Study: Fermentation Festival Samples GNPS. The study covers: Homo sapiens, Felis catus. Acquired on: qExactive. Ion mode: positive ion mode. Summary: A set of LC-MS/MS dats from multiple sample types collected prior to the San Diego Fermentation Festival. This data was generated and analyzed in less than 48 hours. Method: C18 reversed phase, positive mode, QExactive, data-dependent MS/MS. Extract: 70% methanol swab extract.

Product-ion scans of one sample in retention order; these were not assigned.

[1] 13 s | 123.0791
#m/z	I(rel)
105.0337	3789
105.0701	287
108.0569	1382
114.9308	291
121.1020	263
123.0800	9999

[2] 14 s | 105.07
#m/z	I(rel)
103.0545	1924
105.0701	9999

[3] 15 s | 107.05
#m/z	I(rel)
105.0455	1419
105.0701	6140
107.0493	9999

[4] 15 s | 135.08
#m/z	I(rel)
105.0701	991
107.0494	1277
107.0857	9999
109.0648	389
119.0855	1048
135.0804	2236

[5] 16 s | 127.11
#m/z	I(rel)
109.0286	358
109.0649	3361
109.1014	9999
127.1116	3183

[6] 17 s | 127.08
#m/z	I(rel)
109.0286	413
109.0650	2910
109.1014	9999

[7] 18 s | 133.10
#m/z	I(rel)
105.0701	9999
115.0543	1208
131.0855	451
133.1010	7226

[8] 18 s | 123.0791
#m/z	I(rel)
100.9101	384
105.0337	3582
105.0702	500
108.0574	710
123.0798	9999

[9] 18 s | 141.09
#m/z	I(rel)
113.0961	606
123.0443	594
123.0803	4148
123.1170	9999
141.0908	4863

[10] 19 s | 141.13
#m/z	I(rel)
102.9864	498
113.0599	688
123.0803	3852
123.1169	9999
141.1271	4340

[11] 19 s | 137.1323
#m/z	I(rel)
109.0649	2715
109.1013	1815
119.0493	195
119.0854	158
137.1323	9999

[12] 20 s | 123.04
#m/z	I(rel)
105.0338	9999
105.0700	1010
108.0573	4130

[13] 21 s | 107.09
#m/z	I(rel)
105.0450	2095
105.0701	9999

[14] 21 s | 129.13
#m/z	I(rel)
101.0599	2705
111.0443	1140
111.0808	9999
111.1172	1107

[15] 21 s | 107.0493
#m/z	I(rel)
105.0449	1539
105.0701	5833
107.0493	9999

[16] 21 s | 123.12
#m/z	I(rel)
105.0337	2614
105.0699	321
108.0572	910
121.1009	204
123.1168	9999

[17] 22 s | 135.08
#m/z	I(rel)
105.0702	895
107.0494	1235
107.0857	9999
109.0649	358
119.0855	1152
135.0803	2234

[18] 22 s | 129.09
#m/z	I(rel)
101.0600	1983
111.0807	9999
111.1171	2095
129.0911	5493

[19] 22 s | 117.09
#m/z	I(rel)
115.0543	9999
117.0910	8125

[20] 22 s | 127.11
#m/z	I(rel)
109.0649	2580
109.1013	9999
127.1115	2359

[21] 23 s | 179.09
#m/z	I(rel)
105.0336	453
109.1013	436
119.0855	449
137.0820	9999
161.0958	538
179.0915	1343

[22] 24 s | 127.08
#m/z	I(rel)
109.0286	307
109.0650	2988
109.1013	9999

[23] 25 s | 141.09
#m/z	I(rel)
123.0805	3813
123.1168	9999
134.9840	532
141.0911	4116

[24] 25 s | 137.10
#m/z	I(rel)
109.0650	9999
109.1014	7966
119.0493	1486
119.0859	788

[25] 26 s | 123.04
#m/z	I(rel)
105.0339	9999
105.0451	1608
105.0702	1548
108.0571	3200

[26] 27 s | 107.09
#m/z	I(rel)
105.0450	2912
105.0701	9999

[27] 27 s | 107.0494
#m/z	I(rel)
105.0450	1534
105.0701	5907
107.0494	9999

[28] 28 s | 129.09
#m/z	I(rel)
101.0600	3020
111.0441	523
111.0806	9999
111.1170	715
129.0909	6035

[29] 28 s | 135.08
#m/z	I(rel)
105.0702	1014
107.0494	1233
107.0858	9999
109.0651	338
117.0702	327
119.0857	1043
135.0804	1938

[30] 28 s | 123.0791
#m/z	I(rel)
105.0337	3375
105.0703	351
108.0571	1389
121.1012	240
123.0800	9999

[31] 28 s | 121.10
#m/z	I(rel)
103.0544	1715
105.0702	6152
119.0855	1194
121.1012	9999

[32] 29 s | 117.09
#m/z	I(rel)
115.0543	8280
117.0911	9999

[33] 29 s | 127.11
#m/z	I(rel)
109.0287	382
109.0649	3056
109.1014	9999
127.1116	3051

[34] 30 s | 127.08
#m/z	I(rel)
109.0287	849
109.0649	2480
109.1013	9999

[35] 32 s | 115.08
#m/z	I(rel)
102.9040	7029
108.9581	9999
109.9590	9680

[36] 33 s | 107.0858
#m/z	I(rel)
105.0447	683
105.0701	4761
107.0858	9999

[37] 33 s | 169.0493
#m/z	I(rel)
107.0858	413
109.0286	2842
109.0650	520
111.0078	559
123.0805	831
126.0312	1709
141.0544	9999
151.0751	566
154.0259	576
169.0493	7231

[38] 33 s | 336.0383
#m/z	I(rel)
193.0715	1025
251.0221	5766
252.9999	988
267.0168	2566
268.9973	1681
269.0326	9999
271.0114	1199
285.0273	1438
295.0121	1437
313.0221	2312

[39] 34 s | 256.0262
#m/z	I(rel)
113.9640	1088
161.0490	1326
187.0052	2517
187.0266	1424
191.0229	1340
205.0382	1175
209.0326	1229
215.0365	9999
233.0108	9091
233.0492	1938

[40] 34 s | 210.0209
#m/z	I(rel)
113.9637	4403
116.9661	1954
136.0755	2124
144.9609	1907
147.0441	2351
169.0482	795
187.0055	9999
192.1011	1636
205.0156	5790
210.0228	3498

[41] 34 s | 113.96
#m/z	I(rel)
108.9587	229
113.9638	9999

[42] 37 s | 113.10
#m/z	I(rel)
102.0337	100
111.0384	87
113.0963	9999

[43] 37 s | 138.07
#m/z	I(rel)
110.0718	2412
114.9710	9999
120.0444	790
123.0430	423

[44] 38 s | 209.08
#m/z	I(rel)
107.0856	1131
109.0650	1889
121.1010	1102
123.0804	1953
131.0852	1285
133.1010	1399
149.0958	2107
151.0752	2081
151.1114	1629
209.0783	9999

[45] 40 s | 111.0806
#m/z	I(rel)
111.0443	3684
111.0807	9999

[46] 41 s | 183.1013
#m/z	I(rel)
113.9638	5000
119.0856	2392
123.0805	6235
125.0597	9550
133.0284	2077
137.0959	6679
147.0802	3025
155.1064	3488
165.0908	9999
183.1013	7680

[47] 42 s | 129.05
#m/z	I(rel)
101.0237	9999
111.0807	1847

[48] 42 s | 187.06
#m/z	I(rel)
105.0701	506
109.0285	510
123.0805	4379
127.0390	4223
141.0545	1526
141.0907	690
151.0752	1488
155.0336	9999
169.0858	744
187.0601	496

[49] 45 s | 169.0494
#m/z	I(rel)
109.0286	3037
109.0649	435
111.0079	624
111.0442	542
123.0804	828
126.0312	1817
141.0544	9999
151.0751	352
154.0258	622
169.0493	7895

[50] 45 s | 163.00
#m/z	I(rel)
103.0545	396
116.9663	1795
131.0491	1184
139.9820	9999

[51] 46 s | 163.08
#m/z	I(rel)
103.0545	464
116.9663	1970
131.0491	1470
139.9820	9999

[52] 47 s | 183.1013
#m/z	I(rel)
109.1014	1844
113.9638	2481
119.0856	2191
123.0805	6576
125.0597	9765
137.0959	7387
147.0801	2812
155.1063	2734
165.0908	9999
183.1014	7182

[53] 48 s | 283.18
#m/z	I(rel)
123.0807	329
133.0858	9999
177.1124	1158
225.1086	855
247.1320	446
265.0174	487
265.1058	395
265.1407	6843

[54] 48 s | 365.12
#m/z	I(rel)
185.0418	2722
195.0875	1044
202.0587	302
203.0225	331
203.0519	4580
223.0942	281
321.1168	923
338.9519	323
347.1685	3178
365.1194	9999

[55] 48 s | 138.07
#m/z	I(rel)
109.0401	347
110.0715	2381
114.9710	9999
123.0431	426

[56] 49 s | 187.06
#m/z	I(rel)
109.0286	503
123.0805	2041
127.0389	4052
141.0544	1664
141.0907	389
151.0752	619
155.0336	9999
169.0491	413
169.0856	329
187.0601	561

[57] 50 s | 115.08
#m/z	I(rel)
114.9713	1376
115.0403	146
115.0544	206
115.0755	9999
115.0947	1411
115.1229	183

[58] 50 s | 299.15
#m/z	I(rel)
123.0416	470
181.0848	449
194.0570	1551
197.0803	905
207.0993	2104
223.0949	429
225.1099	445
251.1246	3844
269.1362	488
281.1354	9999

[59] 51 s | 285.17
#m/z	I(rel)
123.0806	78
139.0749	76
239.0588	222
249.1110	90
253.0847	309
257.0679	189
267.1210	320
267.1561	1953
274.8801	80
285.1664	9999

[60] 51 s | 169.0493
#m/z	I(rel)
109.0286	3076
109.0650	568
111.0078	524
111.0442	580
123.0806	488
126.0311	1792
141.0544	9999
151.0753	396
154.0258	545
169.0493	7607

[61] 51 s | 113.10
#m/z	I(rel)
113.0236	4516
113.0599	6713
113.0962	9999

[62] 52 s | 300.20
#m/z	I(rel)
133.0857	9999
177.1122	2044
195.1222	383
239.1481	412
282.1388	786
283.1756	1633

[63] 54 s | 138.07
#m/z	I(rel)
109.0398	464
110.0714	3901
111.0556	374
114.9710	9999
123.0429	497

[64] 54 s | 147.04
#m/z	I(rel)
105.0701	302
116.0276	409
119.0492	7431
119.0857	1094
124.0148	679
128.9509	261
129.0697	348
144.0367	320
147.0438	9999

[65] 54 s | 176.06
#m/z	I(rel)
106.9920	1308
109.1498	688
125.0024	3462
127.0340	854
135.0318	3415
144.0369	9999
153.0420	997
156.0455	756
158.0023	1119
167.0702	760

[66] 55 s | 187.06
#m/z	I(rel)
109.0286	467
123.0805	1582
127.0389	4121
141.0544	1781
141.0908	321
151.0751	541
155.0336	9999
169.0495	341
187.0599	499

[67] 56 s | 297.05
#m/z	I(rel)
102.9705	3316
192.0386	1550
233.0076	4776
251.0182	518
279.0388	1193
279.1200	2995
279.1522	504
281.0512	1476
283.0295	4137
297.0513	9999

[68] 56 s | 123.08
#m/z	I(rel)
105.0338	811
105.0450	638
105.0703	1073
116.9662	835
117.9663	2210
123.0805	9999

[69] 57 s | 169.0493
#m/z	I(rel)
109.0286	2793
111.0077	604
111.0441	522
123.0804	425
125.0598	448
126.0311	1813
141.0544	9999
154.0258	583
169.0493	7475

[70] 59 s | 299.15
#m/z	I(rel)
115.0369	570
194.0569	1574
195.0864	530
207.0988	3260
223.0951	559
225.1096	1136
235.0951	580
241.1039	531
251.1242	2321
281.1355	9999

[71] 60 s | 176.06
#m/z	I(rel)
106.9923	2727
125.0024	2683
127.0339	2081
135.0313	4860
144.0368	9999
153.0417	2363
156.0455	738
158.0032	713
160.0560	646
165.0511	612

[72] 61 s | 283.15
#m/z	I(rel)
225.1101	118
247.1316	68
265.1040	96
265.1407	1196
283.1507	9999

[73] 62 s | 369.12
#m/z	I(rel)
145.0285	2072
177.0548	9469
212.8525	1305
273.0768	1926
351.0072	1901
351.1775	1861
369.1171	9999

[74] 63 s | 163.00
#m/z	I(rel)
116.9663	1898
135.0439	520
139.9820	9999
145.0282	388

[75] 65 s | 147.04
#m/z	I(rel)
105.0702	264
119.0492	7416
119.0856	720
124.0149	584
128.9507	309
129.0700	281
147.0438	9999

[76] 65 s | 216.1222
#m/z	I(rel)
135.0804	608
139.0751	760
153.0913	395
163.0751	1191
181.0857	9999
192.9479	817
198.1484	426
199.0961	1478

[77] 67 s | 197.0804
#m/z	I(rel)
107.0857	357
125.0597	3164
133.1011	471
135.1166	600
151.0388	9999
151.0743	542
161.0960	480
179.0700	4284
179.1060	1666
197.0803	1306

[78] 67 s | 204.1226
#m/z	I(rel)
105.0700	381
123.0806	9999
139.9819	4235
141.0910	4106
151.0752	4953
169.0856	4965
169.1221	304
187.0961	8632

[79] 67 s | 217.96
#m/z	I(rel)
123.0806	345
155.1065	491
163.0387	591
165.0910	1102
176.9325	925
183.1015	4104
194.9433	9999
212.9535	725
217.9592	2131

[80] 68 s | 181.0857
#m/z	I(rel)
107.0858	1669
121.0649	1722
121.1012	1791
123.0805	1926
135.0804	6225
139.9820	2230
153.0906	1521
163.0387	2639
163.0751	9999
181.0856	9887

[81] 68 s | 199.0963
#m/z	I(rel)
111.0806	1451
121.0648	996
123.0441	1088
135.0803	4001
139.0752	1722
140.0466	5771
153.0908	2223
155.0700	1238
163.0751	4677
181.0857	9999

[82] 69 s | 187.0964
#m/z	I(rel)
105.0701	1105
123.0805	9999
127.0388	321
133.0644	357
141.0909	1280
151.0752	3945
169.0857	1763
187.0969	887

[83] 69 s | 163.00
#m/z	I(rel)
116.9663	1521
117.0336	350
135.0440	864
139.9820	9999
145.0282	709

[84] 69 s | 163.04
#m/z	I(rel)
116.9663	1887
135.0440	710
139.9820	9999
145.0283	608
163.0387	1754

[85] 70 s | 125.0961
#m/z	I(rel)
105.0702	635
107.0495	313
107.0858	5761
109.0651	299
110.0363	307
111.0442	699
125.0961	9999

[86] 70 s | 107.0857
#m/z	I(rel)
105.0449	283
105.0701	4885
107.0858	9999

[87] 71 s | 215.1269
#m/z	I(rel)
109.0650	1116
109.1014	1052
127.1117	3122
133.1009	948
137.0961	1433
151.1116	1532
155.1064	2976
179.1066	1972
197.1167	1733
215.1254	9999

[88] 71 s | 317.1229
#m/z	I(rel)
167.0702	3369
178.0625	1427
182.0572	1929
185.0810	1955
194.0571	9999
197.0808	7597
209.0807	5698
235.0967	1748
251.0909	1378
263.0913	3635

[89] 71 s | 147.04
#m/z	I(rel)
119.0493	8359
119.0854	608
124.0150	408
147.0439	9999

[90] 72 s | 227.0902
#m/z	I(rel)
123.0805	3654
125.0961	3313
155.0700	6835
163.0387	2912
167.0701	9999
178.0622	5908
181.0494	8427
209.0807	7553
209.1159	3032
227.0897	8998

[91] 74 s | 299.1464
#m/z	I(rel)
192.0780	664
194.0573	2793
197.0804	581
207.0992	1078
209.0809	743
223.0961	464
235.0960	524
251.0911	927
281.1353	1284
299.1460	9999

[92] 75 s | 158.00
#m/z	I(rel)
102.0915	378
106.9922	8886
111.9684	551
125.0026	9999
158.0026	448

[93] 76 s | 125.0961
#m/z	I(rel)
105.0703	583
107.0495	163
107.0858	5214
111.0443	355
125.0962	9999

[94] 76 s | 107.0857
#m/z	I(rel)
105.0702	4619
107.0858	9999

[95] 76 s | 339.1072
#m/z	I(rel)
119.0494	821
147.0439	9999

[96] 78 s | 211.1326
#m/z	I(rel)
109.0650	7582
133.1010	3420
135.0804	9413
151.1115	3862
153.0908	5200
169.1220	9999
175.1116	2221
193.1219	2512
200.9185	2468
211.1314	2295

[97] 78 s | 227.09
#m/z	I(rel)
123.0804	2411
155.0701	3886
167.0700	9999
178.0621	6406
181.0493	4716
181.0854	2442
195.0646	1894
209.0806	5893
209.1149	1795
227.0911	1798

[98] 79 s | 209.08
#m/z	I(rel)
123.0804	2605
133.1009	1514
149.0958	2541
151.1116	2040
166.0620	1545
178.0621	5063
179.0334	1610
181.0853	1918
194.0571	8759
209.0789	9999

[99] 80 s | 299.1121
#m/z	I(rel)
192.0779	2285
194.0572	9999
197.0807	2635
208.0728	1490
209.0807	2414
220.0726	1431
223.0963	1843
235.0965	2041
236.0669	1938
251.0913	2365

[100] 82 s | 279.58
#m/z	I(rel)
143.0021	1243
149.0231	9999
153.0542	2807
158.9964	1806
170.0569	1001
185.0807	8295
200.9183	1155
223.0545	1864
228.9138	1005
232.0592	1277

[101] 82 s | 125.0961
#m/z	I(rel)
105.0700	673
107.0494	350
107.0858	6430
109.0650	302
111.0441	493
125.0961	9999

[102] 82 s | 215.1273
#m/z	I(rel)
109.1012	1418
127.1117	2524
133.1011	1886
137.0958	1878
151.0750	1935
151.1121	2839
155.1065	2556
179.1061	4587
197.1179	3327
215.1254	9999

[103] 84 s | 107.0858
#m/z	I(rel)
105.0447	153
105.0701	4924
107.0858	9999

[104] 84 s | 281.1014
#m/z	I(rel)
191.0700	2801
204.0778	3213
209.0807	2143
220.0729	3162
221.0805	8108
223.0956	2306
234.0883	2612
235.0962	3705
263.0916	9999
281.1004	2452

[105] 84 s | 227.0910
#m/z	I(rel)
123.0806	1658
155.0702	2851
166.0623	1915
167.0701	9999
178.0622	6664
181.0493	3650
181.0855	2079
195.0647	2281
209.0805	5800
227.0914	1578

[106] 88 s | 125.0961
#m/z	I(rel)
105.0700	832
107.0858	6738
109.0650	410
111.0443	482
125.0961	9999

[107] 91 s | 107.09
#m/z	I(rel)
105.0701	9999

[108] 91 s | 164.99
#m/z	I(rel)
100.9526	368
116.9662	945
118.9630	1504
119.0492	805
123.0805	733
137.0958	417
139.9820	699
141.9781	9999
147.0438	5737
147.0803	413

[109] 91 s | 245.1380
#m/z	I(rel)
107.0858	3083
125.0961	9999
163.1113	1866
167.1067	3796
171.1015	1752
189.1117	6723
197.1172	1606
209.1172	4062
227.1265	3174
245.1365	7167

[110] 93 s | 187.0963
#m/z	I(rel)
105.0700	1186
123.0805	9999
141.0908	1717
151.0753	2245
169.0856	889
187.0966	970

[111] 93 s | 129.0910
#m/z	I(rel)
101.0601	3515
111.0807	9999
111.1173	2130
129.0911	6582

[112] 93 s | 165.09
#m/z	I(rel)
116.9663	766
118.9630	1305
119.0493	571
119.0855	424
123.0804	692
137.0960	399
139.9819	508
141.9781	9999
147.0438	3691
165.0900	892

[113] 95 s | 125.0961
#m/z	I(rel)
105.0700	724
107.0857	6708
109.0653	357
111.0440	305
125.0961	9999

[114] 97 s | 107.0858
#m/z	I(rel)
105.0452	197
105.0701	5092
107.0857	9999

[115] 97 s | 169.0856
#m/z	I(rel)
105.0702	2605
107.0858	2668
109.0649	681
109.1014	1340
111.0807	1040
123.0805	9999
123.1167	1193
151.0753	2527
151.1116	1451
169.0872	1540

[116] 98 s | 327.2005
#m/z	I(rel)
133.0858	9999
147.0439	543
177.1118	1443

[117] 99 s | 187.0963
#m/z	I(rel)
105.0701	1097
123.0805	9999
141.0908	1640
151.0752	2312
169.0856	711
187.0964	972

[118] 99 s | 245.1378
#m/z	I(rel)
107.0860	1770
121.1012	626
125.0961	9999
135.0805	1382
153.0907	1064
163.1111	640
171.1013	1515
189.1119	5829
227.1270	2475
245.1378	4814
